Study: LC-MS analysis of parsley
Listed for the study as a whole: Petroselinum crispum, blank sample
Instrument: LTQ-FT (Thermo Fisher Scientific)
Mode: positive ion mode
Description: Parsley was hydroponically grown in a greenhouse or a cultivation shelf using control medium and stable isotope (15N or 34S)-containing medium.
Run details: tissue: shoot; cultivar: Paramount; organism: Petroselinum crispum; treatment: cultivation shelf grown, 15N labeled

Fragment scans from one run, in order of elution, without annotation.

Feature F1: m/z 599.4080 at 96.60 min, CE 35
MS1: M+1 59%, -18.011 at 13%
581.539 = 1.00
539.362 = 0.57
507.431 = 0.54
540.342 = 0.43
582.495 = 0.38
221.097 = 0.34
415.190 = 0.27
391.299 = 0.19
508.423 = 0.12
319.279 = 0.12

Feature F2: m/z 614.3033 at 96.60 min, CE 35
595.544 = 1.00
553.310 = 0.61
596.483 = 0.61
597.392 = 0.23
415.440 = 0.17
555.396 = 0.17
539.263 = 0.16
511.303 = 0.13
554.376 = 0.11
581.381 = 0.10

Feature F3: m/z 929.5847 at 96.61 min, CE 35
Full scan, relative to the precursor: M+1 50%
884.625 = 1.00
885.618 = 0.66
910.641 = 0.36
911.684 = 0.26
883.845 = 0.18
713.492 = 0.17
882.974 = 0.14
893.095 = 0.12
595.308 = 0.11
815.403 = 0.10

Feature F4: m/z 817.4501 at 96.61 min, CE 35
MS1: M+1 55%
731.617 = 1.00
799.537 = 0.72
798.612 = 0.61
507.389 = 0.52
491.360 = 0.45
757.874 = 0.34
655.686 = 0.34
523.534 = 0.33
538.656 = 0.30
759.767 = 0.30

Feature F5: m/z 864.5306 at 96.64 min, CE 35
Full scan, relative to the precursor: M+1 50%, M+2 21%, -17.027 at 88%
847.431 = 1.00
845.447 = 0.49
846.624 = 0.41
765.264 = 0.22
831.319 = 0.19
694.550 = 0.16
803.689 = 0.16
679.660 = 0.15
609.299 = 0.15
265.232 = 0.15

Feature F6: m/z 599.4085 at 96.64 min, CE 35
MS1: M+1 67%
581.472 = 1.00
582.477 = 0.50
539.311 = 0.46
540.354 = 0.41
415.170 = 0.37
507.545 = 0.35
221.155 = 0.25
563.513 = 0.14
391.336 = 0.13
525.608 = 0.11

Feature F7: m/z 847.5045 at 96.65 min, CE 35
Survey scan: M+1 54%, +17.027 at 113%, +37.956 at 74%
829.447 = 1.00
815.391 = 0.64
828.659 = 0.54
519.409 = 0.44
569.557 = 0.42
749.711 = 0.41
501.598 = 0.37
535.238 = 0.31
789.479 = 0.29
465.446 = 0.28

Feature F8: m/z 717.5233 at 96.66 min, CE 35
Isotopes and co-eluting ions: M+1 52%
699.541 = 1.00
700.459 = 0.63
657.890 = 0.54
685.124 = 0.54
519.464 = 0.51
698.842 = 0.47
531.398 = 0.33
355.235 = 0.30
490.723 = 0.27
503.234 = 0.26

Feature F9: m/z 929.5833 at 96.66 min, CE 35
884.534 = 1.00
885.583 = 0.30
910.630 = 0.17
911.593 = 0.16
843.496 = 0.13
855.972 = 0.12
602.643 = 0.11
363.170 = 0.10
675.677 = 0.10
601.451 = 0.10

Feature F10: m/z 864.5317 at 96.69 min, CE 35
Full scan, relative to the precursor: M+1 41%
847.376 = 1.00
846.582 = 0.25
845.655 = 0.24
831.675 = 0.21
679.429 = 0.14
803.247 = 0.12
353.120 = 0.11
827.916 = 0.10
611.583 = 0.07
818.321 = 0.07

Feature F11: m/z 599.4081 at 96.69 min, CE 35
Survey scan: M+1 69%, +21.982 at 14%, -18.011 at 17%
539.348 = 1.00
581.477 = 0.93
507.456 = 0.40
540.462 = 0.31
580.678 = 0.26
221.128 = 0.24
391.407 = 0.17
563.550 = 0.16
263.254 = 0.13
538.464 = 0.12

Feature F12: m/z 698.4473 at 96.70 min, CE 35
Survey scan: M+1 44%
681.576 = 1.00
573.401 = 0.58
501.503 = 0.45
655.468 = 0.39
237.261 = 0.33
645.597 = 0.33
639.611 = 0.32
500.856 = 0.26
497.384 = 0.26
680.447 = 0.23

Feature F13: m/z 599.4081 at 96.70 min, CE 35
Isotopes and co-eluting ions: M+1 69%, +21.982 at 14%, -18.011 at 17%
581.457 = 1.00
507.391 = 0.53
415.353 = 0.47
582.527 = 0.47
539.335 = 0.34
540.388 = 0.34
221.008 = 0.32
508.477 = 0.21
391.240 = 0.16
563.419 = 0.13

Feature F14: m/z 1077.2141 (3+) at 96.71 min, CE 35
943.281 = 1.00
970.847 = 0.94
1010.932 = 0.81
1057.540 = 0.79
1033.527 = 0.78
860.977 = 0.74
1017.519 = 0.59
931.702 = 0.54
339.361 = 0.51
654.632 = 0.49

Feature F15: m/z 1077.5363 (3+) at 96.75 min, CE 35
597.937 = 1.00
1058.819 = 0.91
985.430 = 0.62
507.422 = 0.56
914.614 = 0.47
973.839 = 0.45
654.694 = 0.43
1054.175 = 0.39
1103.123 = 0.38
977.063 = 0.36

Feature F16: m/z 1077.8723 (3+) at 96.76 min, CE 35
1059.487 = 1.00
845.978 = 0.39
931.674 = 0.25
1021.020 = 0.23
927.879 = 0.23
1031.220 = 0.21
1033.901 = 0.19
666.978 = 0.17
921.526 = 0.17
1032.321 = 0.16

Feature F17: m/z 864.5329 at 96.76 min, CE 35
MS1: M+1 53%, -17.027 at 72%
847.326 = 1.00
831.488 = 0.11
765.525 = 0.09
309.305 = 0.09
845.506 = 0.09
397.234 = 0.08
353.144 = 0.08
828.049 = 0.07
264.869 = 0.07
803.217 = 0.07

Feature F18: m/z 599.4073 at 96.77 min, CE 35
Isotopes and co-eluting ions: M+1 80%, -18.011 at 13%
581.548 = 1.00
539.237 = 0.96
507.544 = 0.44
580.848 = 0.43
221.108 = 0.29
540.349 = 0.23
563.332 = 0.15
419.388 = 0.10
391.376 = 0.10
319.305 = 0.09

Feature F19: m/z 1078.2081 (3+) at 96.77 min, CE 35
701.507 = 1.00
1005.712 = 0.95
1059.548 = 0.82
1450.467 = 0.67
569.332 = 0.66
972.381 = 0.65
804.819 = 0.63
908.942 = 0.62
625.628 = 0.58
963.408 = 0.58

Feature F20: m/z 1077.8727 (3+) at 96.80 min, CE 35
921.445 = 1.00
1366.804 = 0.89
1059.803 = 0.84
901.917 = 0.80
914.084 = 0.79
1061.040 = 0.73
1018.535 = 0.71
861.816 = 0.69
974.006 = 0.67
1010.676 = 0.59

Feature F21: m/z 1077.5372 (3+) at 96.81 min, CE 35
1059.788 = 1.00
1059.085 = 0.88
960.976 = 0.84
795.819 = 0.71
809.107 = 0.70
731.369 = 0.69
726.508 = 0.62
595.575 = 0.59
779.609 = 0.54
797.495 = 0.51

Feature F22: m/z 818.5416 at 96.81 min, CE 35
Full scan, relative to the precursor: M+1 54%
800.672 = 1.00
732.638 = 0.98
772.684 = 0.64
799.501 = 0.55
694.586 = 0.50
507.290 = 0.39
655.882 = 0.38
513.276 = 0.36
693.551 = 0.34
731.529 = 0.34

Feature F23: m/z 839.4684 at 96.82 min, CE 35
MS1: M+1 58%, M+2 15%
527.322 = 1.00
778.641 = 0.73
821.506 = 0.64
820.679 = 0.56
471.370 = 0.48
675.268 = 0.35
682.452 = 0.20
761.156 = 0.18
779.784 = 0.18
639.252 = 0.17

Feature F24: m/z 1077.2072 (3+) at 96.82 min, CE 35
962.883 = 1.00
843.785 = 0.91
535.301 = 0.88
809.748 = 0.88
746.504 = 0.62
911.232 = 0.60
1058.798 = 0.57
691.878 = 0.54
621.600 = 0.53
1059.926 = 0.52

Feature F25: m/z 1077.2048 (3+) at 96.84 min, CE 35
505.096 = 1.00
1060.106 = 0.82
877.461 = 0.77
1058.995 = 0.72
875.431 = 0.63
1233.224 = 0.59
391.757 = 0.55
593.624 = 0.55
921.430 = 0.54
303.368 = 0.53

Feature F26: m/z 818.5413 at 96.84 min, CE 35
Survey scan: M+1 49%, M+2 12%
801.399 = 1.00
731.577 = 0.78
774.350 = 0.54
800.559 = 0.50
732.678 = 0.49
772.688 = 0.48
493.412 = 0.36
758.646 = 0.33
507.208 = 0.29
549.294 = 0.26

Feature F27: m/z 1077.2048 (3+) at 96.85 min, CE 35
1058.624 = 1.00
733.679 = 0.79
810.503 = 0.60
894.122 = 0.48
573.667 = 0.41
988.485 = 0.37
1009.351 = 0.34
976.673 = 0.33
990.782 = 0.31
1040.869 = 0.28

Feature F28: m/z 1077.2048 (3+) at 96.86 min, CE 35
1059.678 = 1.00
798.021 = 0.97
863.796 = 0.80
1476.389 = 0.78
977.871 = 0.75
1060.371 = 0.68
1444.618 = 0.66
723.534 = 0.60
1079.182 = 0.58
962.187 = 0.57

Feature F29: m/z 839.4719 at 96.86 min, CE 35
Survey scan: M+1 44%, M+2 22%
527.334 = 1.00
675.592 = 0.94
821.516 = 0.61
820.592 = 0.54
778.791 = 0.53
779.755 = 0.29
471.113 = 0.24
645.548 = 0.17
587.755 = 0.16
621.432 = 0.16

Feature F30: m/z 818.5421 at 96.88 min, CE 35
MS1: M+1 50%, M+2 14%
801.084 = 1.00
731.698 = 0.36
760.501 = 0.32
655.467 = 0.31
801.750 = 0.30
720.494 = 0.23
693.561 = 0.22
493.287 = 0.22
758.537 = 0.20
565.441 = 0.19

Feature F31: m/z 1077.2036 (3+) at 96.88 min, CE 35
1059.765 = 1.00
1110.795 = 0.42
889.675 = 0.40
1029.887 = 0.39
847.309 = 0.36
1024.488 = 0.32
1017.702 = 0.32
674.370 = 0.32
1039.357 = 0.31
943.560 = 0.31

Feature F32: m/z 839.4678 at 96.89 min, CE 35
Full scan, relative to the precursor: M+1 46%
527.370 = 1.00
778.661 = 0.78
675.456 = 0.71
821.631 = 0.60
657.716 = 0.59
820.467 = 0.42
471.310 = 0.34
779.485 = 0.32
529.405 = 0.30
795.613 = 0.26

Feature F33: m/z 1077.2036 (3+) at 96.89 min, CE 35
1031.178 = 1.00
1058.909 = 0.81
765.272 = 0.77
926.551 = 0.64
848.658 = 0.60
1015.972 = 0.52
976.645 = 0.44
958.477 = 0.43
743.826 = 0.42
548.526 = 0.39

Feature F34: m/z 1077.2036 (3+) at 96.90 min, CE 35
1060.114 = 1.00
972.533 = 0.36
945.934 = 0.31
1468.801 = 0.27
798.144 = 0.24
845.653 = 0.24
493.076 = 0.22
1079.174 = 0.21
693.725 = 0.20
1016.492 = 0.20

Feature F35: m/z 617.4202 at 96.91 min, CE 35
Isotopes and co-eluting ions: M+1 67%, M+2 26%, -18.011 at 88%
599.440 = 1.00
598.511 = 0.32
221.107 = 0.17
431.377 = 0.16
559.442 = 0.14
581.533 = 0.14
525.623 = 0.09
391.285 = 0.08
311.322 = 0.07
377.398 = 0.07

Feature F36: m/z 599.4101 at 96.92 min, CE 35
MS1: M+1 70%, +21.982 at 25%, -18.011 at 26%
581.575 = 1.00
507.426 = 0.48
539.432 = 0.27
221.108 = 0.21
580.460 = 0.18
263.279 = 0.16
391.267 = 0.15
563.705 = 0.12
319.383 = 0.10
299.181 = 0.09

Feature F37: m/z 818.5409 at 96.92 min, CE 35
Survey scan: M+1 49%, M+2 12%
801.386 = 1.00
802.365 = 0.54
689.599 = 0.36
733.753 = 0.26
791.748 = 0.23
773.706 = 0.22
493.351 = 0.22
732.652 = 0.21
541.317 = 0.17
322.359 = 0.17

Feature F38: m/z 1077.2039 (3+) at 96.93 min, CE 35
1059.852 = 1.00
1078.894 = 0.60
1139.962 = 0.58
1025.710 = 0.56
1001.701 = 0.43
844.725 = 0.42
1061.031 = 0.41
1265.804 = 0.40
520.716 = 0.39
817.855 = 0.36

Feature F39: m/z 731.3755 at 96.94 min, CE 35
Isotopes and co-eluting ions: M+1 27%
713.572 = 1.00
453.308 = 0.94
535.378 = 0.58
712.450 = 0.58
703.514 = 0.39
685.353 = 0.37
519.397 = 0.34
699.609 = 0.26
559.098 = 0.25
603.580 = 0.24

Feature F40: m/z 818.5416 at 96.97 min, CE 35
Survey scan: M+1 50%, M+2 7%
801.618 = 1.00
800.874 = 0.82
733.518 = 0.51
732.658 = 0.34
609.344 = 0.32
647.385 = 0.29
772.584 = 0.26
491.256 = 0.24
773.474 = 0.22
407.196 = 0.21

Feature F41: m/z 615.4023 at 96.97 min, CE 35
599.556 = 1.00
598.476 = 0.27
431.355 = 0.20
581.520 = 0.18
221.183 = 0.11
525.420 = 0.10
559.736 = 0.08
377.428 = 0.07
225.183 = 0.07
355.329 = 0.06

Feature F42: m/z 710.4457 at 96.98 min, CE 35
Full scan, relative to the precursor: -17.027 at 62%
691.546 = 1.00
651.547 = 0.53
692.815 = 0.47
664.339 = 0.45
663.503 = 0.42
511.788 = 0.39
665.746 = 0.29
264.038 = 0.25
447.367 = 0.20
585.509 = 0.19

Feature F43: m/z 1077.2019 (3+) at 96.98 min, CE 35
767.547 = 1.00
1477.235 = 0.90
894.618 = 0.83
1681.700 = 0.64
1059.757 = 0.59
964.292 = 0.57
1079.077 = 0.57
1007.789 = 0.55
1025.340 = 0.53
1544.650 = 0.43

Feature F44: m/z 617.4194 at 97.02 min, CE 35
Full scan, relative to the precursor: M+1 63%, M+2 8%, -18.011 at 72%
599.516 = 1.00
598.667 = 0.56
431.317 = 0.19
581.632 = 0.19
221.184 = 0.16
559.544 = 0.16
524.568 = 0.12
580.459 = 0.10
525.708 = 0.09
557.265 = 0.07

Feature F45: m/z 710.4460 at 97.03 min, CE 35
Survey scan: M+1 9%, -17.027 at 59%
692.543 = 1.00
691.516 = 0.77
651.538 = 0.64
371.323 = 0.48
609.449 = 0.46
660.606 = 0.43
664.528 = 0.36
621.562 = 0.36
608.421 = 0.32
457.295 = 0.30

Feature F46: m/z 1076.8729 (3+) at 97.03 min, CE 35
863.623 = 1.00
1058.348 = 0.92
734.706 = 0.64
877.358 = 0.50
921.006 = 0.45
886.589 = 0.43
1007.480 = 0.41
1017.648 = 0.40
455.809 = 0.37
919.573 = 0.37

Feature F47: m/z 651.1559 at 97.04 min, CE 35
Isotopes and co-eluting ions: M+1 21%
271.056 = 1.00
519.232 = 0.73
632.554 = 0.08
565.122 = 0.06
433.195 = 0.05
633.477 = 0.04
475.173 = 0.03
501.146 = 0.02
403.092 = 0.02

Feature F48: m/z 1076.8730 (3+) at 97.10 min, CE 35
763.826 = 1.00
636.033 = 0.60
322.882 = 0.43
775.698 = 0.42
822.820 = 0.39
1059.930 = 0.34
746.632 = 0.34
498.527 = 0.32
842.957 = 0.32
1005.129 = 0.30

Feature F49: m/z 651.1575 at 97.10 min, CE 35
271.167 = 1.00
519.146 = 0.56
632.589 = 0.06
633.322 = 0.05
565.102 = 0.05
433.250 = 0.04
475.113 = 0.03
403.254 = 0.03

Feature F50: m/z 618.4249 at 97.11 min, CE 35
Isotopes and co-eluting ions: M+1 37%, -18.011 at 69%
599.477 = 1.00
600.538 = 0.35
561.669 = 0.34
582.502 = 0.19
221.161 = 0.16
581.549 = 0.15
431.373 = 0.13
559.569 = 0.12
525.206 = 0.12
377.368 = 0.12

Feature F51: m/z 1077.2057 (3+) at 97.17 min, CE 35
1059.613 = 1.00
1058.553 = 0.49
587.639 = 0.31
1031.087 = 0.30
785.716 = 0.28
823.648 = 0.21
1548.177 = 0.20
849.504 = 0.20
689.276 = 0.20
837.609 = 0.19

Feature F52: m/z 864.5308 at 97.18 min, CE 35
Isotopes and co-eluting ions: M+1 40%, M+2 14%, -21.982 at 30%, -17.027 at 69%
847.361 = 1.00
846.713 = 0.75
845.564 = 0.43
583.599 = 0.27
804.077 = 0.22
568.580 = 0.19
792.687 = 0.16
528.076 = 0.16
827.329 = 0.15
712.607 = 0.14

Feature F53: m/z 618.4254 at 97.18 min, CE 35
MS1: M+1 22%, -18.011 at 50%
599.493 = 1.00
561.575 = 0.53
600.482 = 0.48
581.524 = 0.21
431.346 = 0.17
582.595 = 0.13
221.166 = 0.12
525.415 = 0.09
391.223 = 0.09
559.572 = 0.08

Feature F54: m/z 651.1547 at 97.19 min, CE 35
271.088 = 1.00
519.183 = 0.57
632.552 = 0.06
633.630 = 0.05
433.168 = 0.05
565.247 = 0.04
475.221 = 0.03
501.246 = 0.03
403.230 = 0.02

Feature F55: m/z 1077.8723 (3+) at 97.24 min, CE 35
1059.160 = 1.00
779.364 = 0.45
1370.700 = 0.41
1118.425 = 0.32
857.767 = 0.31
849.685 = 0.30
759.793 = 0.28
487.197 = 0.25
972.069 = 0.24
667.496 = 0.24

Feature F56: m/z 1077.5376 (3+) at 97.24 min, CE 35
1059.600 = 1.00
1251.963 = 0.50
1049.777 = 0.50
1031.087 = 0.50
942.200 = 0.48
595.168 = 0.47
975.032 = 0.46
759.160 = 0.46
323.515 = 0.44
1044.453 = 0.41

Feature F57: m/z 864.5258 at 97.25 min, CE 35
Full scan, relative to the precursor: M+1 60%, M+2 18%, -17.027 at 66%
847.261 = 1.00
846.407 = 0.38
845.474 = 0.35
679.412 = 0.25
729.379 = 0.22
717.383 = 0.19
827.932 = 0.18
397.375 = 0.16
627.387 = 0.16
553.463 = 0.15

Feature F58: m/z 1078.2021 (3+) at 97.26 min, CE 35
1594.256 = 1.00
1060.040 = 0.90
945.012 = 0.74
747.672 = 0.72
873.506 = 0.70
1024.759 = 0.69
935.277 = 0.64
584.432 = 0.59
1443.671 = 0.47
466.351 = 0.46

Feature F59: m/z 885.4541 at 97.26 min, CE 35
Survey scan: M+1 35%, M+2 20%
721.495 = 1.00
866.726 = 0.18
867.574 = 0.17
557.606 = 0.07
711.707 = 0.05
575.752 = 0.04
714.984 = 0.04
579.603 = 0.04
839.750 = 0.04
685.584 = 0.04

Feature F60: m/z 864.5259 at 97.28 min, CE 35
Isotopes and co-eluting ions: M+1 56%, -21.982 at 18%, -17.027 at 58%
847.389 = 1.00
845.652 = 0.53
743.415 = 0.25
846.429 = 0.22
763.470 = 0.14
745.582 = 0.14
639.198 = 0.11
827.704 = 0.11
730.066 = 0.10
730.809 = 0.08

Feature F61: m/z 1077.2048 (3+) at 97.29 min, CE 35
1059.247 = 1.00
863.442 = 0.86
1059.954 = 0.83
633.332 = 0.62
1034.155 = 0.57
822.806 = 0.53
797.362 = 0.52
944.331 = 0.51
764.976 = 0.50
859.518 = 0.42

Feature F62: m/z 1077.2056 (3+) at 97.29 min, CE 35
808.741 = 1.00
1031.783 = 0.98
977.715 = 0.74
681.435 = 0.73
841.474 = 0.66
775.858 = 0.60
649.336 = 0.60
851.924 = 0.57
852.865 = 0.55
1060.032 = 0.52

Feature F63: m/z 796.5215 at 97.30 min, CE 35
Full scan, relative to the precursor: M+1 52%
733.379 = 1.00
734.359 = 0.58
778.776 = 0.37
777.455 = 0.37
467.238 = 0.31
708.020 = 0.28
613.406 = 0.17
489.374 = 0.15
715.418 = 0.14
468.435 = 0.14

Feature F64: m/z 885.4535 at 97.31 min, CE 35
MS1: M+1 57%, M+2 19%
721.441 = 1.00
557.436 = 0.13
866.606 = 0.13
867.517 = 0.12
849.528 = 0.10
839.193 = 0.08
455.417 = 0.04
769.896 = 0.04
831.870 = 0.03
735.570 = 0.03

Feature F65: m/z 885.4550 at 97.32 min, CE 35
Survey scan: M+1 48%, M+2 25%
721.562 = 1.00
866.623 = 0.14
867.759 = 0.12
557.448 = 0.10
689.571 = 0.06
759.166 = 0.06
824.424 = 0.05
573.990 = 0.05
649.527 = 0.04
561.373 = 0.04

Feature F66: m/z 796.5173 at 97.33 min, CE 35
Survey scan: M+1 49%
778.743 = 1.00
733.354 = 0.83
777.701 = 0.78
441.481 = 0.26
341.347 = 0.23
613.990 = 0.21
715.210 = 0.20
678.556 = 0.19
549.078 = 0.19
779.760 = 0.19

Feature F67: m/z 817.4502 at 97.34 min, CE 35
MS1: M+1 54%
799.750 = 1.00
507.386 = 0.94
731.485 = 0.84
693.552 = 0.56
798.665 = 0.55
567.463 = 0.49
565.608 = 0.43
493.499 = 0.41
491.504 = 0.35
689.408 = 0.34

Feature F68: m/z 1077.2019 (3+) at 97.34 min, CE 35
1059.887 = 1.00
1058.930 = 0.88
1030.954 = 0.87
1033.423 = 0.64
893.686 = 0.61
821.412 = 0.60
1060.575 = 0.58
1211.481 = 0.57
823.765 = 0.56
991.015 = 0.53

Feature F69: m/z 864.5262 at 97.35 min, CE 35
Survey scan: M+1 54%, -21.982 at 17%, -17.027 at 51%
847.294 = 1.00
743.331 = 0.25
683.302 = 0.23
848.345 = 0.12
665.010 = 0.08
744.429 = 0.07
501.568 = 0.06
693.704 = 0.06
639.413 = 0.05
804.816 = 0.04

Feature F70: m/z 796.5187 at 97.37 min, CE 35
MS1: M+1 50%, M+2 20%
733.748 = 1.00
778.154 = 0.72
467.429 = 0.52
778.977 = 0.50
388.453 = 0.42
734.444 = 0.32
496.425 = 0.31
489.350 = 0.30
632.849 = 0.25
760.780 = 0.25

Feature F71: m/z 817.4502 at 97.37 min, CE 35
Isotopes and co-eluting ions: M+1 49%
507.298 = 1.00
799.627 = 0.52
567.450 = 0.49
798.748 = 0.46
731.438 = 0.34
491.444 = 0.29
565.527 = 0.24
654.750 = 0.19
781.726 = 0.18
693.574 = 0.18

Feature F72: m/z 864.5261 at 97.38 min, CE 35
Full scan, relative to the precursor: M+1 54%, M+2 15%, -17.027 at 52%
847.355 = 1.00
683.209 = 0.31
743.326 = 0.18
848.422 = 0.16
846.599 = 0.16
679.389 = 0.13
744.355 = 0.08
609.747 = 0.07
665.117 = 0.05
329.147 = 0.04

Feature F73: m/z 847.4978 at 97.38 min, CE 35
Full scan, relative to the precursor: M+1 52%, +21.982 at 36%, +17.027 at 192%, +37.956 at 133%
828.972 = 1.00
829.793 = 0.39
759.658 = 0.34
567.326 = 0.32
520.566 = 0.31
508.694 = 0.30
775.513 = 0.28
505.152 = 0.26
621.589 = 0.21
789.626 = 0.21

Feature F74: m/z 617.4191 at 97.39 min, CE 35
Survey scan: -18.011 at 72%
599.478 = 1.00
598.566 = 0.33
581.503 = 0.24
221.184 = 0.12
559.485 = 0.12
225.065 = 0.08
571.009 = 0.08
209.162 = 0.07
377.331 = 0.07
558.486 = 0.07

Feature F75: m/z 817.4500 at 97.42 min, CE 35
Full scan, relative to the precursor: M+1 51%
507.465 = 1.00
567.295 = 0.85
799.571 = 0.82
798.668 = 0.54
493.383 = 0.47
491.439 = 0.36
655.433 = 0.36
773.261 = 0.33
715.428 = 0.29
349.188 = 0.27

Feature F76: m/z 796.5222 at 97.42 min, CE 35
734.295 = 1.00
779.501 = 0.47
778.447 = 0.38
751.555 = 0.37
625.522 = 0.36
327.014 = 0.32
735.492 = 0.27
599.397 = 0.26
780.665 = 0.24
519.451 = 0.22

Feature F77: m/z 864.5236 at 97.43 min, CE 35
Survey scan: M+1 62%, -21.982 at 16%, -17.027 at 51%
847.191 = 1.00
848.451 = 0.36
743.378 = 0.32
683.145 = 0.18
829.235 = 0.11
665.044 = 0.10
679.238 = 0.07
819.698 = 0.06
477.167 = 0.06
730.469 = 0.06

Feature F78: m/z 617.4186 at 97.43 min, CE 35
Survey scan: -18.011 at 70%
599.476 = 1.00
598.467 = 0.34
580.950 = 0.14
431.414 = 0.13
581.624 = 0.13
559.492 = 0.11
524.609 = 0.11
221.227 = 0.11
573.456 = 0.09
225.014 = 0.09

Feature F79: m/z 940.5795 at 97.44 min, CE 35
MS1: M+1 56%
921.882 = 1.00
904.600 = 0.52
595.466 = 0.52
922.838 = 0.51
777.640 = 0.48
895.687 = 0.30
828.893 = 0.29
672.613 = 0.29
792.396 = 0.28
599.620 = 0.27

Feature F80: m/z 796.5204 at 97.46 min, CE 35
779.286 = 1.00
733.981 = 0.60
778.414 = 0.46
761.425 = 0.43
737.763 = 0.39
734.794 = 0.35
519.547 = 0.30
685.694 = 0.25
485.379 = 0.22
637.516 = 0.22

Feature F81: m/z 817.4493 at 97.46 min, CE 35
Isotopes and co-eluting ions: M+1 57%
507.341 = 1.00
799.585 = 0.74
567.343 = 0.58
800.592 = 0.34
771.729 = 0.30
491.761 = 0.28
693.634 = 0.25
731.455 = 0.24
773.577 = 0.24
568.527 = 0.22

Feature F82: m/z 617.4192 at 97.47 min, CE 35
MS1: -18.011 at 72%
599.495 = 1.00
598.482 = 0.37
581.578 = 0.21
221.094 = 0.17
311.343 = 0.12
431.366 = 0.11
299.333 = 0.10
559.533 = 0.10
377.218 = 0.09
517.591 = 0.09

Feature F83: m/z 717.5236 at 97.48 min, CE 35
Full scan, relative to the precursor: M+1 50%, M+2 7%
699.703 = 1.00
583.412 = 0.53
407.296 = 0.46
591.268 = 0.42
491.475 = 0.33
699.058 = 0.21
671.764 = 0.18
645.422 = 0.14
559.547 = 0.14
501.474 = 0.14

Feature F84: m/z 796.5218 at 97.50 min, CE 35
734.467 = 1.00
519.294 = 0.49
779.392 = 0.44
778.472 = 0.32
735.606 = 0.20
467.299 = 0.18
491.542 = 0.16
751.106 = 0.14
753.675 = 0.14
743.387 = 0.12

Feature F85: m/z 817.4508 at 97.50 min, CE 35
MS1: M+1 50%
507.313 = 1.00
567.285 = 0.79
799.565 = 0.71
508.402 = 0.46
693.482 = 0.39
493.354 = 0.35
745.598 = 0.30
655.635 = 0.24
800.628 = 0.22
349.369 = 0.20

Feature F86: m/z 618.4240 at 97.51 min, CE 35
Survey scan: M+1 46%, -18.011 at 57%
599.432 = 1.00
600.406 = 0.50
581.531 = 0.36
561.530 = 0.28
582.578 = 0.28
431.305 = 0.26
525.460 = 0.21
221.244 = 0.19
363.213 = 0.18
225.177 = 0.14

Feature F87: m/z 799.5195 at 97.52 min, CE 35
491.361 = 1.00
551.371 = 0.45
333.374 = 0.11
729.629 = 0.04
703.614 = 0.03
743.486 = 0.03
783.657 = 0.03
677.678 = 0.03
636.639 = 0.02
453.214 = 0.02

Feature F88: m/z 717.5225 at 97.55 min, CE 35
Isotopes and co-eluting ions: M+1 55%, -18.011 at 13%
699.574 = 1.00
583.532 = 0.40
698.757 = 0.35
629.360 = 0.26
505.432 = 0.23
605.544 = 0.21
700.355 = 0.21
407.446 = 0.20
591.275 = 0.19
671.688 = 0.18

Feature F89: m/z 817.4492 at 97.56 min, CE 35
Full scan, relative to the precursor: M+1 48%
507.360 = 1.00
799.582 = 0.88
567.311 = 0.50
493.466 = 0.30
800.588 = 0.28
745.465 = 0.28
719.341 = 0.25
508.402 = 0.22
757.716 = 0.21
661.483 = 0.19

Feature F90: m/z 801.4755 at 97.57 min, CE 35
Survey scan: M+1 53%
491.406 = 1.00
551.488 = 0.33
333.313 = 0.09
636.562 = 0.05
729.598 = 0.05
703.526 = 0.05
743.575 = 0.05
783.577 = 0.03
639.599 = 0.03
677.538 = 0.03

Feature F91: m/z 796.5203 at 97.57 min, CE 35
519.453 = 1.00
779.876 = 0.97
780.709 = 0.72
685.557 = 0.49
762.650 = 0.44
664.695 = 0.43
736.377 = 0.41
634.827 = 0.40
520.453 = 0.33
723.301 = 0.31

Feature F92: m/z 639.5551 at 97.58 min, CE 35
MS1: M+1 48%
621.513 = 1.00
389.435 = 0.78
620.668 = 0.41
406.992 = 0.41
371.331 = 0.25
611.516 = 0.24
387.245 = 0.22
388.706 = 0.12
581.550 = 0.10
405.898 = 0.09

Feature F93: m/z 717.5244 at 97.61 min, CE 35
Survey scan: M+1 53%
699.719 = 1.00
698.879 = 0.52
583.440 = 0.39
407.411 = 0.36
573.305 = 0.24
491.435 = 0.20
591.448 = 0.18
673.570 = 0.17
431.474 = 0.17
561.441 = 0.16

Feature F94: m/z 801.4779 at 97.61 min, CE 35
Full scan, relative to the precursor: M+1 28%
491.338 = 1.00
551.449 = 0.38
333.265 = 0.08
729.417 = 0.05
743.503 = 0.04
703.804 = 0.03
783.596 = 0.03
493.543 = 0.02
637.608 = 0.02
636.613 = 0.02

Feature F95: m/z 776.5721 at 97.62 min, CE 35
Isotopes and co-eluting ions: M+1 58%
759.280 = 1.00
300.972 = 0.10
591.263 = 0.09
715.308 = 0.07
265.082 = 0.05
397.113 = 0.04
353.400 = 0.04
757.866 = 0.04
671.403 = 0.03
529.160 = 0.03

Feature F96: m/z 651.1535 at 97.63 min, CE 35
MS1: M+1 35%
271.088 = 1.00
519.161 = 0.63
632.645 = 0.07
565.199 = 0.07
633.360 = 0.05
433.207 = 0.04
475.248 = 0.03

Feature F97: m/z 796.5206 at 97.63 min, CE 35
519.432 = 1.00
520.462 = 0.42
780.640 = 0.41
779.632 = 0.40
634.145 = 0.29
735.414 = 0.25
302.070 = 0.20
751.993 = 0.18
635.577 = 0.18
491.372 = 0.18

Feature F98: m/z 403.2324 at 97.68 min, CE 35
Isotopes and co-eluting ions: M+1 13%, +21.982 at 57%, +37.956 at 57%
328.920 = 1.00
273.024 = 0.14
361.013 = 0.12
385.371 = 0.06
268.826 = 0.05
319.277 = 0.05
340.391 = 0.03
384.402 = 0.03
213.051 = 0.03
216.923 = 0.03

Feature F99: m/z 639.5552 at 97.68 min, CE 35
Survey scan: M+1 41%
389.299 = 1.00
621.531 = 0.88
406.897 = 0.49
620.718 = 0.40
611.739 = 0.23
387.384 = 0.22
369.245 = 0.17
371.274 = 0.17
581.436 = 0.15
406.220 = 0.10

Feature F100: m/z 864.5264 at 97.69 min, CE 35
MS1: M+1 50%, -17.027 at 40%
847.402 = 1.00
743.426 = 0.47
846.483 = 0.18
655.422 = 0.16
845.539 = 0.15
682.949 = 0.13
803.458 = 0.11
836.744 = 0.11
729.648 = 0.10
329.147 = 0.10
